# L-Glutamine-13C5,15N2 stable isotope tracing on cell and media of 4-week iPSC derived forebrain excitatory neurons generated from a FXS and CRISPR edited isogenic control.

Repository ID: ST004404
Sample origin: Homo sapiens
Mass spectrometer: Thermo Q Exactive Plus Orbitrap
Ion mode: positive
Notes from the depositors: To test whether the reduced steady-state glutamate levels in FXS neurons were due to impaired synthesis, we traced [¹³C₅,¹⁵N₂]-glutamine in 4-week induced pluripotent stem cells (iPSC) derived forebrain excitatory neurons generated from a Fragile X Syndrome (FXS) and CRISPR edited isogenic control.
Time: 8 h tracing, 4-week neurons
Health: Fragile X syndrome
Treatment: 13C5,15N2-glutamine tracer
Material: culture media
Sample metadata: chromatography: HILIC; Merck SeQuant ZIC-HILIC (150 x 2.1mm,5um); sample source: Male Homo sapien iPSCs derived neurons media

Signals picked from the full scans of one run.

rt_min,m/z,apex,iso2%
0.53,130.159,2.2e7,-
0.53,171.149,3.0e6,-
0.53,114.067,1.5e6,-
0.58,104.107,3.6e6,-
0.75,88.076,3.9e6,-
0.97,88.076,4.3e6,-
0.97,74.097,3.7e6,-
0.97,104.107,3.7e6,-
0.97,116.071,1.8e6,-
0.97,114.067,1.5e6,-
0.97,72.081,1.0e6,-
0.99,171.149,3.1e6,-
1.04,237.196,1.1e6,-
1.09,74.097,3.2e6,-
1.12,88.076,3.8e6,-
1.21,98.072,1.4e6,-
1.38,74.097,2.9e6,-
1.38,130.159,2.3e6,-
1.46,74.097,2.9e6,-
1.70,116.144,1.2e6,-
1.77,171.149,3.3e6,-
1.80,74.097,3.4e6,-
1.82,88.076,3.8e6,-
1.82,130.159,2.3e6,-
1.82,116.144,1.8e6,-
1.87,532.355,1.2e6,-
1.89,504.324,2.0e6,-
1.89,840.575,1.4e6,27
1.89,627.535,1.4e6,-
1.89,812.544,1.1e6,-
1.89,838.559,9.7e5,-
1.89,904.591,8.8e5,-
1.92,708.512,1.2e6,-
1.94,663.454,7.2e6,11
1.94,680.480,4.3e6,13
1.94,768.554,2.4e6,-
1.94,752.558,2.1e6,-
1.94,430.380,1.9e6,-
1.94,750.543,1.8e6,-
1.94,628.195,1.8e6,34
1.94,702.214,1.6e6,46
1.94,776.232,1.6e6,50
1.94,724.528,1.4e6,26
1.94,766.537,1.4e6,-
1.94,850.251,1.2e6,63
1.94,429.373,1.0e6,-
1.97,806.569,1.4e6,-
1.97,554.176,1.1e6,29
1.97,744.553,9.8e5,-
1.97,834.600,9.2e5,-
1.99,810.600,5.8e6,-
1.99,780.554,2.6e6,-
1.99,371.101,1.2e6,19
2.01,760.585,4.5e7,13
2.01,732.554,3.5e7,-
2.01,758.569,2.2e7,-
2.01,786.600,1.1e7,-
2.01,782.569,9.9e6,-
2.01,784.584,8.2e6,-
2.01,706.538,6.0e6,14
2.01,488.358,5.5e6,6
2.01,536.165,5.4e6,25
2.01,808.585,5.1e6,-
2.01,532.385,3.1e6,-
2.01,812.614,2.6e6,21
2.01,84.509,2.2e6,-
2.01,81.394,1.7e6,-
2.01,184.073,1.7e6,-
2.01,754.537,1.5e6,-
2.01,576.411,1.3e6,-
2.01,836.616,1.3e6,-
2.01,84.285,9.8e5,-
2.01,84.620,9.1e5,-
2.04,734.569,1.5e7,14
2.04,400.306,9.7e6,-
2.04,444.332,9.5e6,5
2.04,393.286,7.9e6,-
2.04,730.538,7.8e6,-
2.04,356.279,7.3e6,-
2.04,756.554,5.2e6,-
2.04,376.259,4.2e6,-
2.04,610.184,3.7e6,45
2.04,704.523,2.2e6,-
2.04,237.112,1.9e6,-
2.04,684.203,1.8e6,-
2.04,746.569,1.8e6,-
2.04,383.279,1.7e6,-
2.04,789.619,1.6e6,-
2.04,400.233,1.5e6,26
2.04,415.211,1.2e6,-
2.04,728.522,1.0e6,-
2.04,249.112,8.7e5,-
2.06,121.065,3.7e6,-
2.06,91.055,1.7e6,-
2.06,402.248,1.6e6,-
2.06,369.170,1.5e6,-
2.06,113.060,1.3e6,-
2.06,95.086,1.1e6,-
2.06,227.128,1.0e6,-
2.06,281.102,9.9e5,-
2.06,123.117,9.2e5,-
2.06,772.585,9.1e5,-
2.06,413.176,8.7e5,-
2.08,387.180,6.2e7,3
2.08,404.207,3.1e7,4
2.08,432.238,1.5e7,5
2.08,219.138,1.2e7,-
2.08,105.070,8.7e6,-
2.08,243.183,7.1e6,-
2.08,267.123,6.3e6,-
2.08,119.049,4.2e6,-
2.08,118.065,2.2e6,-
2.08,448.233,1.8e6,-
2.08,195.138,1.2e6,-
2.08,385.164,1.1e6,-
2.08,318.191,1.1e6,-
2.08,87.045,1.1e6,-
2.08,718.538,1.0e6,-
2.08,430.203,9.6e5,-
2.08,358.222,8.4e5,-
2.11,316.212,9.1e6,-
2.11,470.144,7.5e6,-
2.11,283.118,6.1e6,-
2.11,254.160,3.8e6,-
2.11,123.081,3.5e6,-
2.11,403.175,3.3e6,-
2.11,298.186,2.0e6,-
2.11,255.159,1.9e6,-
2.11,420.202,1.8e6,-
2.11,228.196,1.5e6,-
2.11,111.081,1.3e6,-
2.11,109.102,1.3e6,-
2.11,265.107,1.3e6,-
2.11,419.170,1.2e6,-
2.11,327.159,1.0e6,-
2.11,177.091,1.0e6,-
2.11,206.104,1.0e6,-
2.11,320.207,9.6e5,-
2.11,746.605,8.8e5,-
2.11,211.133,8.2e5,-
2.13,284.207,4.9e8,1
2.13,267.180,3.1e7,2
2.13,328.233,8.4e6,-
2.13,401.159,1.5e6,-
2.13,269.138,1.4e6,-
2.13,193.144,1.0e6,-
2.13,720.553,9.6e5,-
2.13,71.051,9.0e5,-
2.13,99.081,8.8e5,-
2.13,99.044,8.2e5,-
2.15,240.181,9.7e8,1
2.15,223.154,2.1e8,1
2.15,103.076,5.3e7,-
2.15,268.212,2.5e7,-
2.15,147.102,2.3e7,-
2.15,312.238,6.0e6,-
2.15,241.178,4.0e6,-
2.15,788.614,3.7e6,-
2.15,133.086,3.1e6,-
2.15,191.128,2.6e6,-
2.15,731.606,2.3e6,24
2.15,241.165,1.8e6,-
2.15,685.204,1.4e6,-
2.15,237.134,1.2e6,-
2.15,344.186,1.1e6,-
2.15,296.243,1.0e6,-
2.18,703.575,4.9e6,16
2.18,177.112,1.9e6,-
2.18,179.128,1.1e6,-
2.18,524.372,8.3e5,-
2.20,240.208,1.2e6,-
2.20,100.076,8.6e5,-
2.23,335.106,6.6e6,-
2.23,160.043,6.2e6,6
2.23,176.071,3.6e6,-
2.23,380.164,2.2e6,-
2.23,97.065,1.7e6,-
2.23,217.122,1.4e6,-
2.23,121.101,1.4e6,-
2.23,759.222,8.5e5,-
2.25,289.162,5.0e6,-
2.25,305.136,4.4e6,-
2.25,245.136,2.1e6,-
2.25,261.110,1.5e6,-
2.25,165.091,1.1e6,-
2.25,352.233,9.1e5,-
2.25,205.155,8.4e5,-
2.27,270.191,1.0e7,-
2.27,253.164,9.6e6,-
2.27,496.340,1.9e6,-
2.27,115.076,1.1e6,-
2.30,133.086,3.7e6,-
2.30,254.196,3.6e6,-
2.32,209.138,1.1e8,1
2.32,226.165,2.2e7,-
2.32,226.180,4.5e6,-
2.32,244.191,2.5e6,-
2.32,686.203,8.6e5,-
2.35,74.097,3.9e6,-
2.35,758.222,9.7e5,-
